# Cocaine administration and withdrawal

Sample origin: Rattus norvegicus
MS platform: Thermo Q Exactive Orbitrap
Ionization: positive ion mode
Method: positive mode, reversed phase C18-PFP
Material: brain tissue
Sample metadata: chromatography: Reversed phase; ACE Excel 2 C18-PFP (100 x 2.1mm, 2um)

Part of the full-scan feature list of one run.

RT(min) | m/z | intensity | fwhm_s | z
6.01 | 570.4 | 2.4e4 | 4 | -
6.01 | 324.1 | 2.4e4 | 8 | -
6.02 | 242.9 | 7.0e4 | 4 | -
6.02 | 254.9 | 6.9e4 | 2 | -
6.02 | 314.8 | 6.6e4 | 4 | -
6.02 | 96.2 | 5.2e4 | 3 | -
6.02 | 260.8 | 4.2e4 | 5 | -
6.02 | 897.8 | 4.0e4 | 5 | -
6.02 | 273.1 | 3.5e4 | 10 | -
6.02 | 191.2 | 3.5e4 | 15 | -
6.02 | 302.8 | 3.5e4 | 6 | -
6.02 | 428.8 | 3.2e4 | 6 | -
6.02 | 532.3 | 3.2e4 | 7 | -
6.02 | 356.9 | 3.1e4 | 6 | -
6.02 | 536.3 | 3.1e4 | 5 | -
6.02 | 316.0 | 3.0e4 | 8 | -
6.02 | 310.1 | 2.8e4 | 2 | -
6.02 | 671.5 | 2.6e4 | 13 | -
6.02 | 387.9 | 2.4e4 | 3 | -
6.02 | 281.8 | 7.0e4 | 4 | -
6.02 | 251.1 | 6.8e4 | 17 | -
6.02 | 334.8 | 6.8e4 | 4 | 1
6.02 | 160.3 | 4.9e4 | 8 | -
6.02 | 320.8 | 4.1e4 | 6 | -
6.02 | 299.1 | 3.6e4 | 3 | -
6.02 | 311.9 | 3.5e4 | 9 | -
6.02 | 192.1 | 3.1e4 | 39 | -
6.02 | 577.7 | 3.0e4 | 3 | -
6.02 | 565.0 | 3.0e4 | 2 | -
6.02 | 434.9 | 2.8e4 | 4 | -
6.02 | 276.9 | 2.8e4 | 8 | -
6.02 | 391.0 | 2.8e4 | 6 | -
6.02 | 382.9 | 2.6e4 | 11 | -
6.03 | 314.0 | 9.0e4 | 4 | -
6.03 | 262.8 | 8.7e4 | 3 | -
6.03 | 312.9 | 5.5e4 | 5 | -
6.03 | 256.1 | 5.4e4 | 4 | -
6.03 | 271.0 | 5.4e4 | 6 | -
6.03 | 408.9 | 5.4e4 | 4 | -
6.03 | 260.1 | 4.5e4 | 2 | -
6.03 | 254.1 | 4.5e4 | 3 | -
6.03 | 286.7 | 4.3e4 | 2 | -
6.03 | 248.9 | 4.2e4 | 7 | -
6.03 | 533.3 | 3.6e4 | 8 | -
6.03 | 424.5 | 3.6e4 | 6 | -
6.03 | 229.0 | 3.6e4 | 6 | -
6.03 | 358.8 | 3.5e4 | 4 | -
6.03 | 565.9 | 3.2e4 | 2 | -
6.03 | 760.1 | 3.2e4 | 9 | -
6.03 | 425.3 | 3.1e4 | 2 | -
6.03 | 285.0 | 3.0e4 | 5 | -
6.03 | 606.3 | 2.9e4 | 5 | -
6.03 | 552.2 | 2.9e4 | 6 | -
6.03 | 580.1 | 2.7e4 | 2 | -
6.03 | 548.4 | 2.6e4 | 9 | -
6.03 | 245.0 | 2.4e4 | 7 | -
6.03 | 389.0 | 2.4e4 | 3 | -
6.03 | 393.0 | 2.4e4 | 5 | -
6.04 | 288.1 | 6.3e4 | 5 | -
6.04 | 409.1 | 4.5e4 | 7 | -
6.04 | 237.1 | 4.0e4 | 18 | -
6.04 | 759.1 | 3.8e4 | 6 | -
6.04 | 592.4 | 3.4e4 | 18 | -
6.04 | 354.5 | 3.2e4 | 4 | -
6.04 | 231.0 | 2.9e4 | 5 | -
6.04 | 641.5 | 2.8e4 | 8 | -
6.04 | 322.8 | 2.7e4 | 5 | -
6.04 | 926.7 | 2.5e4 | 3 | -
6.05 | 300.3 | 7.0e4 | 6 | -
6.05 | 368.7 | 5.8e4 | 6 | -
6.05 | 760.7 | 3.1e4 | 3 | -
6.05 | 875.5 | 2.9e4 | 17 | -
6.05 | 308.9 | 2.4e4 | 9 | -
6.06 | 286.2 | 3.8e4 | 6 | -
6.06 | 636.3 | 3.3e4 | 15 | -
6.06 | 267.8 | 2.7e4 | 4 | -
6.07 | 757.2 | 3.7e4 | 8 | 1
6.07 | 567.4 | 3.5e4 | 4 | -
6.07 | 568.5 | 3.4e4 | 5 | -
6.07 | 901.6 | 3.0e4 | 7 | 1
6.07 | 823.3 | 2.8e4 | 4 | -
6.07 | 613.4 | 2.7e4 | 9 | -
6.07 | 319.9 | 2.5e4 | 6 | -
6.07 | 404.2 | 2.8e4 | 4 | -
6.08 | 412.9 | 7.8e4 | 3 | -
6.08 | 642.1 | 5.8e4 | 8 | 1
6.08 | 414.9 | 5.4e4 | 3 | -
6.08 | 922.5 | 4.2e4 | 12 | 1
6.08 | 566.4 | 3.0e4 | 4 | -
6.08 | 590.7 | 3.0e4 | 5 | -
6.08 | 881.7 | 2.9e4 | 11 | -
6.08 | 593.4 | 2.7e4 | 16 | -
6.08 | 260.4 | 2.7e4 | 7 | -
6.08 | 454.3 | 2.6e4 | 4 | -
6.08 | 402.2 | 2.6e4 | 15 | -
6.08 | 702.4 | 2.4e4 | 3 | -
6.08 | 649.5 | 2.4e4 | 15 | -
6.09 | 610.3 | 5.7e4 | 16 | -
6.09 | 591.3 | 4.9e4 | 6 | -
6.09 | 604.3 | 3.8e4 | 9 | -
